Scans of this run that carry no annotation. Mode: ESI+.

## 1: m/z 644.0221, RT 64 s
strong (>30%): 122.924 135.977 242.923 258.899
medium (5-30%): 151.949 174.937 206.883 206.901 226.951 260.896 271.948 274.872 287.930 304.890

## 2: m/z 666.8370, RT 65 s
strong (>30%): 122.924 242.926 622.026
medium (5-30%): 106.945 174.940 181.960 190.914 191.036 223.947 226.946 258.903 310.909 381.076 623.033

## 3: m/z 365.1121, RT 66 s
strong (>30%): 365.107
medium (5-30%): 203.052 300.883
weak (<5%): 120.000 124.938 150.084 170.103 185.083 185.984 188.045 205.136 277.068 295.986 309.040

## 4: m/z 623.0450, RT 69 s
strong (>30%): 477.989 540.006 558.012
medium (5-30%): 287.946 331.953 351.955 393.970 413.972 415.971 455.988 457.978 475.993 478.979 541.005

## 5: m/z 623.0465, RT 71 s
strong (>30%): 477.990 540.006
medium (5-30%): 287.946 289.944 331.954 351.959 393.970 413.974 415.971 455.983 457.981 475.995 541.009 558.017

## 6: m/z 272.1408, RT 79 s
strong (>30%): 125.070 153.065 195.076 213.086
medium (5-30%): 98.058 110.059 141.105 152.082 154.068 167.081 196.079 255.108
weak (<5%): 112.086 115.084

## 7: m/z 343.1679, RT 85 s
strong (>30%): 127.086 189.089
medium (5-30%): 118.084 126.056 128.089 134.070 155.085 156.981 227.107 228.147 244.134 251.115 252.165 286.144

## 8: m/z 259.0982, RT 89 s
strong (>30%): 132.065
medium (5-30%): 99.054 139.057 145.060 156.055 158.080 182.045 185.057 197.092 198.088 199.113 227.106 243.098 251.055

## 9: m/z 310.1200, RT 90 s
strong (>30%): 114.054 134.068 142.050 143.058 160.059 161.066 180.071 192.062 208.060 210.072 226.072 246.100 274.091 292.102

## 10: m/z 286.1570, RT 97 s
strong (>30%): 181.096 209.092 227.103
medium (5-30%): 136.078 138.088 139.050 163.088 175.118 182.082 208.105 210.090 226.117 228.108 269.126

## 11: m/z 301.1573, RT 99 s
strong (>30%): 127.085 155.080
medium (5-30%): 96.057 121.030 128.089 138.053 156.091 159.077 169.098 188.027 201.087 220.882 244.132 281.167

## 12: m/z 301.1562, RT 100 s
strong (>30%): 127.086 155.080
medium (5-30%): 96.063 116.067 136.079 141.103 147.074 169.100 173.005 175.120 181.098 211.149 226.119 244.135

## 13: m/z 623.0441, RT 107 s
strong (>30%): 477.992 540.008 623.036
medium (5-30%): 289.946 331.952 351.962 393.973 413.975 415.975 455.991 457.982 475.996 541.010 558.016

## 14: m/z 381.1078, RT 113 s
strong (>30%): 216.122 219.048 297.148
medium (5-30%): 150.100 156.078 166.086 182.116 198.116 201.121 217.149 220.053 251.143 305.087 327.156

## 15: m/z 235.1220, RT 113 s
strong (>30%): 110.071 162.102
medium (5-30%): 111.088 116.987 125.072 135.951 149.067 150.975 166.063 175.012 190.096 203.944 207.114 217.108

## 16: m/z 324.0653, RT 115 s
strong (>30%): 112.051
medium (5-30%): 97.023 110.068 113.048 143.116 156.075 166.097 171.077 175.124 195.109 259.117 278.954 294.080 297.177

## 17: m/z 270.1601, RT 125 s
strong (>30%): 211.108
medium (5-30%): 141.066 165.104 183.114 212.113
weak (<5%): 116.034 120.079 152.080 156.091 157.063 195.079 210.117 213.110 253.120

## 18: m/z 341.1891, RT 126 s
strong (>30%): 147.077 244.128
medium (5-30%): 129.064 129.099 130.050 153.066 171.077 187.070 195.075 198.975 205.117 213.125 216.124 227.105

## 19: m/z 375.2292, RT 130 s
strong (>30%): 147.110 201.123 260.194
medium (5-30%): 129.102 130.085 138.089 141.105 156.103 199.071 199.106 202.121 217.080 373.212 375.227

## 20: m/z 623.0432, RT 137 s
strong (>30%): 477.988 540.006 558.017
medium (5-30%): 289.944 331.953 351.960 353.955 393.970 413.977 415.973 455.987 475.993 541.007 559.017

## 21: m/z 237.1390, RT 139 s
strong (>30%): 110.071
medium (5-30%): 111.073 164.117 166.055 209.138 235.123
weak (<5%): 102.059 129.100 138.073 139.047 154.076 165.116 219.125 220.112

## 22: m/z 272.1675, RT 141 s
strong (>30%): 169.129 211.106
medium (5-30%): 97.997 98.068 112.090 116.072 129.096 141.065 165.102 167.117 183.110 197.132 210.119 212.112

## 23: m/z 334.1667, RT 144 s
strong (>30%): 159.112
medium (5-30%): 114.091 129.103 130.055 141.102 148.060 149.058 150.063 159.077 160.116 217.119 235.989 251.106 263.084

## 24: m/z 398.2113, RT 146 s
strong (>30%): 110.072 178.132 223.156
medium (5-30%): 95.061 111.077 129.103 206.133 221.036 224.169 234.122 251.163 262.161 267.064 269.158

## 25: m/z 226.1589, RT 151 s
strong (>30%): 125.077 181.133 209.130
medium (5-30%): 100.040 126.074 148.974 154.075 166.945 168.958 181.098 184.953 185.961 202.968 212.956

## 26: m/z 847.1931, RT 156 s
strong (>30%): 226.155
medium (5-30%): 209.128 227.158
weak (<5%): 210.130

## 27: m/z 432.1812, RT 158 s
strong (>30%): 173.054 189.087
medium (5-30%): 129.104 141.102 145.063 153.100 171.076 216.100 231.099 369.187 370.175 432.183
weak (<5%): 143.079 158.097

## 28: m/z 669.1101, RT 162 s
strong (>30%): 112.050 134.031 346.043 622.029
medium (5-30%): 132.065 145.052 226.082 234.995 347.037 455.023 473.045 540.006 592.955 623.040

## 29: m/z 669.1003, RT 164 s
strong (>30%): 112.051 346.042 622.032
medium (5-30%): 113.047 116.026 127.039 134.030 145.045 235.001 248.059 324.074 347.040 430.185 623.026

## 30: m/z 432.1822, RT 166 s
strong (>30%): 189.086
medium (5-30%): 143.082 155.081 171.074 173.058 195.108 199.076 216.106 244.088 260.122 261.130 317.141 327.033 369.186

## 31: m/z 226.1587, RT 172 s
strong (>30%): 209.127
medium (5-30%): 125.071 127.076 148.933 154.079 155.983 166.948 169.093 181.130 184.956 194.939 201.925 202.970 212.947

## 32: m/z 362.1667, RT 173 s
strong (>30%): 148.060 217.081 263.085
medium (5-30%): 102.053 129.097 130.050 136.086 149.063 200.061 215.102 228.046 245.114 264.091 303.084

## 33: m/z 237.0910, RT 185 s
strong (>30%): 146.059
medium (5-30%): 95.058 110.069 111.056 128.046 138.051 145.020 163.029 165.062 168.900 181.094 194.100 207.077 209.033

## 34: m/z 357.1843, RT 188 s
strong (>30%): 143.080 155.080 171.075 187.108 244.127
medium (5-30%): 127.086 130.091 144.083 181.096 188.112 245.132 286.128 286.156 357.179

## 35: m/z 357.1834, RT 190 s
strong (>30%): 143.079 187.109 244.129
medium (5-30%): 127.090 155.079 171.076 188.110
weak (<5%): 112.112 129.110 136.081 209.094 233.912 245.129 268.131

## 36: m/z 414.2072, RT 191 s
strong (>30%): 127.088 189.089 286.140
medium (5-30%): 129.065 130.052 155.082 175.120 190.089 191.091 192.071 226.116 267.152 274.108 287.154

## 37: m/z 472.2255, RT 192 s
strong (>30%): 472.219
medium (5-30%): 148.061 170.043 178.098 181.094 187.069 205.082 209.093 240.149 251.118 268.141 297.167 343.171 344.167

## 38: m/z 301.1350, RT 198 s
strong (>30%): 110.070 228.111
medium (5-30%): 98.091 111.076 119.046 136.077 143.118 146.060 147.112 150.066 161.078 195.082 273.130 284.104

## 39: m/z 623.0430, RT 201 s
strong (>30%): 477.988 540.007 558.016
medium (5-30%): 269.937 289.944 331.952 351.960 393.970 413.977 415.972 455.986 457.982 475.992 541.010

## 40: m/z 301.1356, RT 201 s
strong (>30%): 110.070 136.074 228.113 273.135 301.131
medium (5-30%): 111.075 129.105 139.087 166.061 209.080 240.123 256.099 274.133 284.103

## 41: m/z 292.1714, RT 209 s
strong (>30%): 107.048 136.076 202.123 247.144 275.139
medium (5-30%): 112.074 135.067 146.058 163.086 169.098 219.076 230.117 276.144 292.167

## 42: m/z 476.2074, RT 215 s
strong (>30%): 187.106 227.064
medium (5-30%): 127.086 133.060 142.088 171.083 181.059 188.106 199.070 215.102 226.087 244.094 275.134 292.163

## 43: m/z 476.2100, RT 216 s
strong (>30%): 187.107
medium (5-30%): 127.087 142.085 157.059 169.100 173.130 188.108 215.103 227.065 244.093 292.169
weak (<5%): 102.055 182.050 226.083

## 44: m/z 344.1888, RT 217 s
strong (>30%): 169.134 197.127
medium (5-30%): 119.047 137.106 148.065 169.062 170.093 170.133 189.092 195.117 237.076 247.129 329.152
weak (<5%): 342.174

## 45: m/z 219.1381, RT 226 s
strong (>30%): 130.066 158.060
medium (5-30%): 119.049 128.042 129.888 132.043 132.083 132.171 134.059 155.080 157.074 159.054 165.049 204.061

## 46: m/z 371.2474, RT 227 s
strong (>30%): 185.090 254.161
medium (5-30%): 118.088 139.087 157.097 186.014 186.096 194.099 194.128 195.113
weak (<5%): 167.088 191.061 194.070 213.019

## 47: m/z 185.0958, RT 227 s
strong (>30%): 114.053 157.093
medium (5-30%): 95.068 96.043 96.084 111.091 115.054 124.072 139.086 141.096 142.106 150.052 166.946 170.070

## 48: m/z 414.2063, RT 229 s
strong (>30%): 143.082 155.078 169.096 171.074 244.131 268.130 301.155 414.201
medium (5-30%): 127.088 141.105 245.124 302.146 311.165 329.192

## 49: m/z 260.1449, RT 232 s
strong (>30%): 195.112 213.123
medium (5-30%): 130.088 149.070 154.943 168.100 170.078 175.119 188.044 195.074 199.041 213.085 215.118 243.114

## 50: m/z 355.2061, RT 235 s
strong (>30%): 181.096 209.093
medium (5-30%): 101.075 129.104 130.087 147.114 167.112 180.083 182.101 213.125 244.164 260.062 338.179
weak (<5%): 209.124

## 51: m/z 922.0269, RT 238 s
strong (>30%): 350.893 430.860
medium (5-30%): 98.968 196.958 325.120 332.892 336.881 350.849 432.156 434.895 448.883 514.841 530.099 789.992

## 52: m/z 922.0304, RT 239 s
strong (>30%): 350.895 430.862
medium (5-30%): 301.126 316.195 325.110 332.882 354.913 430.806 434.829 434.990 448.867 528.845 677.962 790.007

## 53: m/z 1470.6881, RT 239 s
strong (>30%): 196.960 294.939 392.916 490.891 588.869 686.853
medium (5-30%): 98.983 492.900 784.828 882.782 980.778 1078.750 1176.744
weak (<5%): 1078.802

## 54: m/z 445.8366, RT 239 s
strong (>30%): 249.874 267.882 285.894
medium (5-30%): 144.104 152.056 154.048 190.958 230.142 250.881 252.915 268.907 270.926 347.837 365.858

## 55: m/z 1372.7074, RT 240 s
strong (>30%): 196.961 294.938 392.915 490.893 588.863
medium (5-30%): 394.916 490.847 686.845 784.835
weak (<5%): 98.984 299.065 490.792 882.798 980.793

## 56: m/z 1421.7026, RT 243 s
strong (>30%): 196.961 294.939 392.918 490.889 588.865
medium (5-30%): 98.984 641.790 686.855 784.815 882.800 980.760
weak (<5%): 394.917 492.898 1176.737

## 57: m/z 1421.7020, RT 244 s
strong (>30%): 196.960 294.939 392.915 490.889 588.871
medium (5-30%): 98.984 296.935 394.925 641.790 686.864 784.817 882.809 980.811 1078.750

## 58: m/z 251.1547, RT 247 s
strong (>30%): 110.070 178.136 251.152
medium (5-30%): 95.055 111.079 121.037 123.060 134.002 137.083 153.100 173.014 206.124 216.117 223.156

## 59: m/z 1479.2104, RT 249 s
strong (>30%): 196.961 294.939 392.912 490.889
medium (5-30%): 98.987 213.981 409.935 507.916 588.866 784.823 792.699 882.778 1089.280 1095.779

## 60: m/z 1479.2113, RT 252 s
strong (>30%): 196.961 294.936 392.916 588.874
medium (5-30%): 98.987 311.967 409.940 414.897 490.893 507.917 605.881 686.854 801.867 904.791

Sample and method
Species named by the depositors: Colostethus panamansis
MS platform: maXis
Setting: dorsal skin
Extract: ethyl acetate
Medium: R2A broth
Dataset: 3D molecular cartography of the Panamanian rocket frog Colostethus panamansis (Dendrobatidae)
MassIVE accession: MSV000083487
